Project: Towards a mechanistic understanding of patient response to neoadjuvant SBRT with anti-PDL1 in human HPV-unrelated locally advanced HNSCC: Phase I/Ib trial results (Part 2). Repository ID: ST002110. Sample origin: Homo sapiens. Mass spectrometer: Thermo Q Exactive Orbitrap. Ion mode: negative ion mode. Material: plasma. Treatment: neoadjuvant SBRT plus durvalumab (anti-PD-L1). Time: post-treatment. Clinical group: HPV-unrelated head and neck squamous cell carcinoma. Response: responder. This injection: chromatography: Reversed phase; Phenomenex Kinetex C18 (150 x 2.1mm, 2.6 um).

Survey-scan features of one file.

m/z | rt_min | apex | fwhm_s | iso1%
176.093 | 3.64 | 2.2e4 | 3 | -
168.019 | 3.66 | 2.5e4 | 3 | -
193.051 | 3.66 | 2.2e4 | 6 | -
164.057 | 3.66 | 2.1e4 | 7 | -
238.073 | 3.66 | 1.9e4 | 3 | -
156.055 | 3.66 | 1.1e5 | 49 | -
171.049 | 3.66 | 8.3e4 | 41 | -
169.026 | 3.66 | 8.1e4 | 48 | -
174.030 | 3.66 | 5.8e4 | 41 | -
224.057 | 3.66 | 5.6e4 | 41 | -
239.105 | 3.66 | 5.5e4 | 47 | -
222.041 | 3.66 | 4.3e4 | 40 | -
183.050 | 3.66 | 4.1e4 | 36 | -
224.093 | 3.66 | 4.1e4 | 41 | -
250.048 | 3.66 | 3.9e4 | 40 | -
228.052 | 3.66 | 3.7e4 | 37 | -
149.034 | 3.66 | 3.4e4 | 48 | -
197.065 | 3.66 | 3.2e4 | 13 | -
277.095 | 3.66 | 3.2e4 | 37 | -
235.037 | 3.66 | 2.9e4 | 41 | -
148.070 | 3.66 | 2.7e4 | 6 | -
173.029 | 3.66 | 2.5e4 | 9 | -
278.079 | 3.66 | 2.5e4 | 8 | -
188.045 | 3.66 | 2.2e4 | 6 | -
170.071 | 3.66 | 2.0e4 | 6 | -
509.361 | 3.67 | 5.7e4 | 5 | -
228.063 | 3.67 | 2.4e4 | 6 | -
291.111 | 3.68 | 2.1e4 | 6 | -
232.037 | 3.68 | 3.7e4 | 35 | -
236.057 | 3.68 | 2.8e4 | 10 | -
178.049 | 3.68 | 2.8e4 | 3 | -
127.016 | 3.68 | 2.7e4 | 2 | -
124.027 | 3.68 | 2.2e4 | 6 | -
197.070 | 3.68 | 2.2e4 | 4 | -
180.040 | 3.69 | 5.4e4 | 33 | -
185.070 | 3.69 | 2.9e4 | 41 | -
255.063 | 3.69 | 2.8e4 | 7 | -
230.068 | 3.69 | 2.3e4 | 5 | -
237.064 | 3.69 | 2.2e4 | 6 | -
90.016 | 3.69 | 2.2e4 | 2 | -
273.064 | 3.69 | 2.1e4 | 3 | -
120.032 | 3.69 | 2.0e4 | 4 | -
147.006 | 3.71 | 3.7e4 | 40 | -
157.027 | 3.71 | 3.0e4 | 10 | -
127.016 | 3.71 | 2.7e4 | 1 | -
137.009 | 3.71 | 2.5e4 | 3 | -
116.011 | 3.71 | 1.9e4 | 3 | -
174.049 | 3.71 | 3.0e4 | 2 | -
110.023 | 3.71 | 1.8e4 | 4 | -
186.030 | 3.71 | 1.8e4 | 3 | -
567.535 | 3.72 | 1.7e5 | 2 | 43
379.252 | 3.72 | 1.5e5 | 4 | 29
329.270 | 3.72 | 1.1e5 | 1 | -
613.559 | 3.72 | 7.4e4 | 3 | 45
319.241 | 3.72 | 6.2e4 | 2 | -
162.077 | 3.72 | 4.7e4 | 34 | -
445.371 | 3.72 | 3.7e4 | 2 | -
148.070 | 3.72 | 2.5e4 | 2 | -
124.998 | 3.72 | 2.1e4 | 3 | -
122.054 | 3.72 | 1.9e4 | 3 | -
138.066 | 3.73 | 8.8e4 | 53 | -
792.531 | 3.75 | 2.0e4 | 2 | -
554.302 | 3.77 | 1.2e5 | 3 | 27
309.280 | 3.77 | 9.7e4 | 3 | 19
636.262 | 3.77 | 2.7e4 | 4 | -
802.561 | 3.77 | 1.7e5 | 3 | 53
842.591 | 3.77 | 1.6e5 | 2 | 48
88.003 | 3.77 | 1.4e5 | 4 | -
804.576 | 3.77 | 1.2e5 | 3 | 44
102.955 | 3.77 | 1.1e5 | 1 | -
868.607 | 3.77 | 1.1e5 | 2 | 56
215.104 | 3.77 | 1.1e5 | 3 | -
519.390 | 3.77 | 1.1e5 | 2 | 43
154.946 | 3.77 | 1.1e5 | 6 | -
830.592 | 3.77 | 9.8e4 | 3 | 45
826.561 | 3.77 | 8.9e4 | 3 | 60
134.046 | 3.77 | 8.3e4 | 2 | -
285.083 | 3.77 | 7.5e4 | 6 | -
871.691 | 3.77 | 7.4e4 | 2 | 49
351.203 | 3.77 | 7.4e4 | 2 | -
660.350 | 3.77 | 6.8e4 | 2 | -
789.613 | 3.77 | 6.7e4 | 2 | -
866.591 | 3.77 | 6.4e4 | 2 | 64
128.958 | 3.77 | 6.1e4 | 1 | -
182.031 | 3.77 | 6.1e4 | 2 | -
759.566 | 3.77 | 5.7e4 | 2 | -
646.334 | 3.77 | 5.6e4 | 2 | -
766.539 | 3.77 | 5.4e4 | 3 | -
116.034 | 3.77 | 5.3e4 | 4 | -
787.597 | 3.77 | 5.2e4 | 2 | -
342.000 | 3.77 | 4.9e4 | 3 | -
869.675 | 3.77 | 4.8e4 | 2 | -
843.659 | 3.77 | 4.3e4 | 2 | -
864.576 | 3.77 | 4.3e4 | 3 | 52
504.309 | 3.77 | 4.2e4 | 2 | -
748.528 | 3.77 | 4.1e4 | 2 | -
854.590 | 3.77 | 3.9e4 | 3 | -
722.513 | 3.77 | 3.7e4 | 3 | -
478.294 | 3.77 | 3.7e4 | 3 | -
476.278 | 3.77 | 3.6e4 | 2 | -
365.218 | 3.77 | 3.6e4 | 6 | -
305.197 | 3.77 | 3.5e4 | 4 | -
814.561 | 3.77 | 3.4e4 | 2 | -
130.943 | 3.77 | 3.2e4 | 1 | -
742.538 | 3.77 | 3.1e4 | 3 | -
740.524 | 3.77 | 2.8e4 | 3 | -
480.310 | 3.77 | 2.4e4 | 2 | -
588.330 | 3.77 | 2.3e4 | 2 | -
130.956 | 3.77 | 2.0e4 | 2 | -
856.603 | 3.77 | 1.9e4 | 2 | -
72.992 | 3.78 | 1.7e5 | 2 | -
234.975 | 3.78 | 1.6e5 | 2 | -
217.002 | 3.78 | 1.4e5 | 2 | -
142.974 | 3.78 | 1.4e5 | 2 | -
100.003 | 3.78 | 1.4e5 | 2 | -
144.922 | 3.78 | 1.4e5 | 1 | -
160.910 | 3.78 | 1.1e5 | 2 | -
165.018 | 3.78 | 1.1e5 | 2 | -
747.566 | 3.78 | 1.1e5 | 2 | 49
235.973 | 3.78 | 1.1e5 | 2 | -
131.070 | 3.78 | 9.5e4 | 3 | -
192.911 | 3.78 | 9.1e4 | 1 | -
103.039 | 3.78 | 9.1e4 | 22 | -
79.029 | 3.78 | 8.7e4 | 22 | -
201.112 | 3.78 | 8.3e4 | 3 | -
211.921 | 3.78 | 8.0e4 | 3 | -
137.034 | 3.78 | 7.6e4 | 2 | -
236.971 | 3.78 | 7.4e4 | 1 | -
115.002 | 3.78 | 7.3e4 | 2 | -
123.901 | 3.78 | 7.3e4 | 2 | -
156.943 | 3.78 | 7.1e4 | 1 | -
99.924 | 3.78 | 7.0e4 | 4 | -
885.550 | 3.78 | 6.3e4 | 2 | 63
540.367 | 3.78 | 6.2e4 | 3 | -
248.973 | 3.78 | 5.8e4 | 2 | -
828.575 | 3.78 | 5.7e4 | 3 | 60
84.008 | 3.78 | 5.7e4 | 2 | -
135.970 | 3.78 | 5.6e4 | 1 | -
552.331 | 3.78 | 5.6e4 | 3 | -
602.347 | 3.78 | 5.3e4 | 2 | -
196.024 | 3.78 | 4.7e4 | 1 | -
122.071 | 3.78 | 3.6e4 | 3 | -
215.092 | 3.78 | 3.5e4 | 3 | -
145.061 | 3.78 | 3.5e4 | 4 | -
857.676 | 3.78 | 3.5e4 | 2 | -
152.045 | 3.78 | 3.1e4 | 3 | -
817.639 | 3.78 | 3.0e4 | 2 | -
150.030 | 3.78 | 2.5e4 | 2 | -
775.597 | 3.78 | 2.4e4 | 2 | -
217.108 | 3.78 | 2.4e4 | 4 | -
232.924 | 3.78 | 2.1e4 | 3 | -
221.081 | 3.78 | 2.0e4 | 3 | -
231.087 | 3.78 | 2.0e4 | 3 | -
745.550 | 3.78 | 2.0e4 | 2 | -
203.031 | 3.78 | 1.9e4 | 4 | -
855.661 | 3.78 | 1.8e4 | 2 | -
148.062 | 3.78 | 1.6e5 | 2 | -
241.144 | 3.78 | 1.3e5 | 2 | -
73.028 | 3.78 | 1.3e5 | 17 | -
135.893 | 3.78 | 1.3e5 | 2 | -
138.066 | 3.78 | 1.2e5 | 2 | -
197.901 | 3.78 | 1.1e5 | 1 | -
162.077 | 3.78 | 1.1e5 | 2 | -
201.025 | 3.78 | 1.0e5 | 2 | -
274.879 | 3.78 | 1.0e5 | 1 | -
174.953 | 3.78 | 9.8e4 | 3 | -
554.346 | 3.78 | 8.4e4 | 3 | 34
81.044 | 3.78 | 8.3e4 | 2 | -
189.077 | 3.78 | 7.8e4 | 2 | -
201.089 | 3.78 | 7.7e4 | 2 | -
165.077 | 3.78 | 7.5e4 | 2 | -
210.930 | 3.78 | 7.0e4 | 2 | -
202.073 | 3.78 | 6.8e4 | 2 | -
149.082 | 3.78 | 6.3e4 | 2 | -
80.024 | 3.78 | 6.2e4 | 3 | -
190.073 | 3.78 | 6.1e4 | 2 | -
295.807 | 3.78 | 6.0e4 | 2 | -
202.987 | 3.78 | 5.8e4 | 2 | -
253.809 | 3.78 | 5.4e4 | 3 | -
187.061 | 3.78 | 5.3e4 | 3 | -
566.383 | 3.78 | 4.8e4 | 3 | -
216.089 | 3.78 | 4.7e4 | 3 | -
212.926 | 3.78 | 4.6e4 | 2 | -
160.050 | 3.78 | 4.4e4 | 3 | -
123.066 | 3.78 | 4.1e4 | 3 | -
243.100 | 3.78 | 3.8e4 | 2 | -
175.098 | 3.78 | 3.8e4 | 3 | -
146.045 | 3.78 | 3.4e4 | 3 | -
227.128 | 3.78 | 3.3e4 | 2 | -
191.093 | 3.78 | 3.3e4 | 3 | -
230.104 | 3.78 | 3.1e4 | 3 | -
254.116 | 3.78 | 3.0e4 | 3 | -
218.104 | 3.78 | 3.0e4 | 3 | -
231.123 | 3.78 | 2.9e4 | 4 | -
189.112 | 3.78 | 2.9e4 | 5 | -
192.077 | 3.78 | 2.6e4 | 4 | -
138.018 | 3.78 | 2.5e4 | 4 | -
166.061 | 3.78 | 2.4e4 | 4 | -
193.072 | 3.78 | 2.4e4 | 3 | -
538.315 | 3.78 | 2.4e4 | 2 | -
169.086 | 3.78 | 2.4e4 | 4 | -
152.082 | 3.78 | 2.3e4 | 4 | -
257.139 | 3.78 | 2.1e4 | 6 | -
183.102 | 3.78 | 1.9e4 | 6 | -
243.124 | 3.78 | 1.9e4 | 3 | -
861.550 | 3.78 | 1.9e4 | 2 | -
241.217 | 3.78 | 1.8e4 | 14 | -
279.233 | 3.78 | 1.6e4 | 4 | -
186.078 | 3.79 | 1.8e5 | 2 | -
148.050 | 3.79 | 1.8e5 | 2 | -
161.082 | 3.79 | 1.8e5 | 2 | -
108.055 | 3.79 | 1.7e5 | 2 | -
298.807 | 3.79 | 1.7e5 | 5 | -
172.062 | 3.79 | 1.6e5 | 2 | -
144.055 | 3.79 | 1.6e5 | 2 | -
150.066 | 3.79 | 1.6e5 | 2 | -
243.160 | 3.79 | 1.5e5 | 2 | -
171.102 | 3.79 | 1.5e5 | 3 | -
213.089 | 3.79 | 1.4e5 | 2 | -
175.062 | 3.79 | 1.4e5 | 2 | -
200.093 | 3.79 | 1.3e5 | 2 | -
131.035 | 3.79 | 1.3e5 | 2 | -
198.078 | 3.79 | 1.2e5 | 2 | -
221.121 | 3.79 | 1.2e5 | 18 | -
96.055 | 3.79 | 1.1e5 | 2 | -
225.089 | 3.79 | 1.0e5 | 2 | -
174.078 | 3.79 | 9.6e4 | 2 | -
185.082 | 3.79 | 9.5e4 | 2 | -
177.077 | 3.79 | 9.4e4 | 2 | -
212.094 | 3.79 | 9.3e4 | 2 | -
133.039 | 3.79 | 8.6e4 | 2 | -
188.093 | 3.79 | 8.5e4 | 3 | -
185.117 | 3.79 | 8.3e4 | 4 | -
252.100 | 3.79 | 8.2e4 | 2 | -
174.040 | 3.79 | 8.0e4 | 5 | -
237.089 | 3.79 | 7.9e4 | 1 | -
162.066 | 3.79 | 7.9e4 | 2 | -
184.062 | 3.79 | 7.8e4 | 2 | -
119.060 | 3.79 | 7.6e4 | 25 | -
240.160 | 3.79 | 7.3e4 | 2 | -
149.046 | 3.79 | 7.1e4 | 2 | -
227.105 | 3.79 | 6.8e4 | 3 | -
229.144 | 3.79 | 6.7e4 | 2 | -
183.067 | 3.79 | 6.7e4 | 2 | -
156.056 | 3.79 | 6.4e4 | 2 | -
158.071 | 3.79 | 6.1e4 | 2 | -
210.078 | 3.79 | 5.8e4 | 3 | -
239.105 | 3.79 | 5.8e4 | 2 | -
240.100 | 3.79 | 5.7e4 | 2 | -
160.062 | 3.79 | 5.4e4 | 2 | -
199.073 | 3.79 | 5.3e4 | 2 | -
161.046 | 3.79 | 5.2e4 | 2 | -
266.116 | 3.79 | 5.2e4 | 2 | -
203.092 | 3.79 | 4.9e4 | 4 | -
214.109 | 3.79 | 4.8e4 | 2 | -
187.073 | 3.79 | 4.7e4 | 2 | -
281.248 | 3.79 | 4.7e4 | 6 | -
145.086 | 3.79 | 4.7e4 | 4 | -
180.940 | 3.79 | 4.7e4 | 2 | -
211.073 | 3.79 | 4.6e4 | 2 | -
205.072 | 3.79 | 4.6e4 | 2 | -
201.076 | 3.79 | 4.6e4 | 4 | -
315.181 | 3.79 | 4.4e4 | 2 | -
142.040 | 3.79 | 4.1e4 | 3 | -
257.176 | 3.79 | 4.1e4 | 2 | -
88.039 | 3.79 | 3.8e4 | 3 | -
176.093 | 3.79 | 3.8e4 | 2 | -
259.155 | 3.79 | 3.7e4 | 2 | -
241.120 | 3.79 | 3.6e4 | 3 | -
164.082 | 3.79 | 3.6e4 | 3 | -
156.000 | 3.79 | 3.5e4 | 6 | -
169.051 | 3.79 | 3.3e4 | 4 | -
234.920 | 3.79 | 3.1e4 | 4 | -
199.097 | 3.79 | 3.1e4 | 4 | -
180.077 | 3.79 | 3.1e4 | 5 | -
93.044 | 3.79 | 3.0e4 | 3 | -
273.171 | 3.79 | 2.6e4 | 4 | -
228.160 | 3.79 | 2.5e4 | 2 | -
219.087 | 3.79 | 2.5e4 | 4 | -
245.139 | 3.79 | 2.4e4 | 4 | -
229.108 | 3.79 | 2.2e4 | 6 | -
203.067 | 3.79 | 2.1e4 | 6 | -
213.185 | 3.79 | 2.0e4 | 7 | -
287.186 | 3.79 | 1.9e4 | 4 | -
309.171 | 3.79 | 1.8e4 | 2 | -
173.117 | 3.80 | 1.1e5 | 4 | -
130.086 | 3.80 | 4.7e4 | 5 | -
293.176 | 3.80 | 4.0e4 | 2 | -
227.201 | 3.80 | 3.8e4 | 13 | -
526.315 | 3.80 | 3.5e4 | 4 | -
275.054 | 3.80 | 3.2e4 | 4 | -
199.133 | 3.80 | 3.1e4 | 3 | -
964.424 | 3.80 | 2.3e4 | 2 | -
187.133 | 3.80 | 1.3e5 | 4 | -
283.191 | 3.80 | 1.2e5 | 2 | -
282.207 | 3.80 | 1.1e5 | 2 | -
215.009 | 3.80 | 8.8e4 | 9 | -
172.997 | 3.80 | 5.2e4 | 6 | -
256.236 | 3.80 | 5.1e4 | 14 | -
285.207 | 3.80 | 3.8e4 | 2 | -
213.149 | 3.80 | 3.4e4 | 2 | -
215.165 | 3.80 | 3.0e4 | 4 | -
98.954 | 3.80 | 2.7e4 | 4 | -
351.997 | 3.80 | 2.7e4 | 5 | -
173.957 | 3.80 | 2.6e4 | 6 | -
329.288 | 3.80 | 2.5e4 | 2 | -
145.031 | 3.80 | 2.4e4 | 5 | -
112.936 | 3.80 | 1.7e4 | 5 | -
176.948 | 3.81 | 1.6e5 | 4 | -
347.003 | 3.81 | 1.5e5 | 14 | -
156.996 | 3.81 | 6.6e4 | 4 | -
540.331 | 3.81 | 6.5e4 | 4 | -
201.149 | 3.81 | 6.1e4 | 4 | -
348.997 | 3.81 | 5.4e4 | 6 | -
217.144 | 3.81 | 3.6e4 | 5 | -
229.180 | 3.81 | 2.6e4 | 4 | -
164.888 | 3.81 | 2.4e4 | 3 | -
287.223 | 3.81 | 2.3e4 | 5 | -
313.238 | 3.81 | 2.2e4 | 3 | -
640.292 | 3.81 | 1.8e4 | 6 | -
346.011 | 3.81 | 1.2e4 | 2 | -
76.968 | 3.82 | 1.3e5 | 19 | -
236.916 | 3.82 | 8.9e4 | 4 | -
376.226 | 3.82 | 4.8e4 | 5 | -
558.333 | 3.82 | 4.2e4 | 6 | -
196.885 | 3.82 | 3.9e4 | 4 | -
240.076 | 3.82 | 3.0e4 | 12 | -
204.903 | 3.82 | 3.0e4 | 21 | -
227.165 | 3.82 | 2.8e4 | 2 | -
245.175 | 3.82 | 2.2e4 | 5 | -
253.217 | 3.82 | 1.9e4 | 11 | -
162.887 | 3.82 | 1.7e4 | 4 | -
237.915 | 3.82 | 1.5e4 | 4 | -
292.900 | 3.82 | 1.3e4 | 7 | -
433.236 | 3.82 | 1.2e4 | 4 | -
271.228 | 3.82 | 4.1e4 | 7 | -
231.160 | 3.82 | 4.1e4 | 6 | -
243.196 | 3.82 | 2.3e4 | 5 | -
158.126 | 3.82 | 2.3e4 | 3 | -
97.974 | 3.82 | 1.7e4 | 3 | -
200.903 | 3.82 | 1.5e4 | 18 | -
241.180 | 3.82 | 1.3e4 | 3 | -
164.010 | 3.83 | 7.5e4 | 16 | -
158.992 | 3.83 | 1.9e4 | 7 | -
93.000 | 3.83 | 1.6e4 | 12 | -
113.059 | 3.83 | 1.2e4 | 2 | -
580.326 | 3.84 | 9.0e4 | 5 | 28
238.911 | 3.84 | 8.7e4 | 5 | -
437.267 | 3.84 | 2.8e4 | 6 | -
269.212 | 3.84 | 2.6e4 | 6 | -
202.902 | 3.84 | 2.5e4 | 20 | -
763.560 | 3.84 | 1.9e4 | 7 | -
273.207 | 3.84 | 1.9e4 | 5 | -
239.911 | 3.84 | 1.8e4 | 4 | -
259.191 | 3.84 | 1.7e4 | 5 | -
316.890 | 3.84 | 1.7e4 | 11 | -
820.568 | 3.84 | 1.6e4 | 5 | -
283.994 | 3.84 | 1.5e4 | 5 | -
354.852 | 3.84 | 1.5e4 | 10 | -
842.552 | 3.84 | 1.4e4 | 4 | -
257.212 | 3.84 | 1.3e4 | 3 | -
203.904 | 3.84 | 1.3e4 | 23 | -
178.944 | 3.85 | 9.3e4 | 6 | -
199.896 | 3.85 | 5.5e4 | 3 | -
278.870 | 3.85 | 4.2e4 | 5 | -
593.479 | 3.85 | 3.0e4 | 7 | -
240.907 | 3.85 | 2.5e4 | 6 | -
573.452 | 3.85 | 1.6e4 | 10 | -
99.970 | 3.85 | 1.5e4 | 6 | -
819.556 | 3.85 | 1.3e4 | 3 | -
307.958 | 3.85 | 1.2e4 | 6 | -
299.958 | 3.85 | 9.4e3 | 10 | -
206.905 | 3.86 | 1.3e4 | 23 | -
201.892 | 3.87 | 1.7e4 | 5 | -
168.029 | 3.87 | 1.0e4 | 2 | -
95.984 | 3.87 | 1.0e4 | 2 | -
378.241 | 3.87 | 1.5e5 | 5 | 18
329.030 | 3.87 | 1.3e5 | 13 | 12
114.935 | 3.87 | 1.0e5 | 9 | -
200.892 | 3.87 | 1.0e5 | 5 | -
234.872 | 3.87 | 6.1e4 | 18 | -
133.013 | 3.87 | 3.8e4 | 11 | -
185.154 | 3.87 | 3.0e4 | 12 | -
299.044 | 3.87 | 2.8e4 | 10 | -
150.888 | 3.87 | 2.4e4 | 6 | -
604.362 | 3.87 | 2.1e4 | 5 | -
818.553 | 3.87 | 2.1e4 | 7 | -
221.066 | 3.87 | 1.7e4 | 12 | -
380.257 | 3.87 | 1.7e4 | 10 | -
346.055 | 3.87 | 1.6e4 | 7 | -
595.493 | 3.87 | 1.3e4 | 4 | -
181.013 | 3.87 | 1.2e4 | 11 | -
606.341 | 3.87 | 1.2e4 | 4 | -
248.973 | 3.87 | 1.1e4 | 4 | -
590.346 | 3.87 | 1.1e4 | 3 | -
493.389 | 3.87 | 1.0e4 | 2 | -
139.974 | 3.87 | 8.5e3 | 3 | -
238.870 | 3.88 | 6.8e4 | 18 | -
236.870 | 3.89 | 3.8e4 | 18 | -
178.883 | 3.89 | 1.4e4 | 6 | -
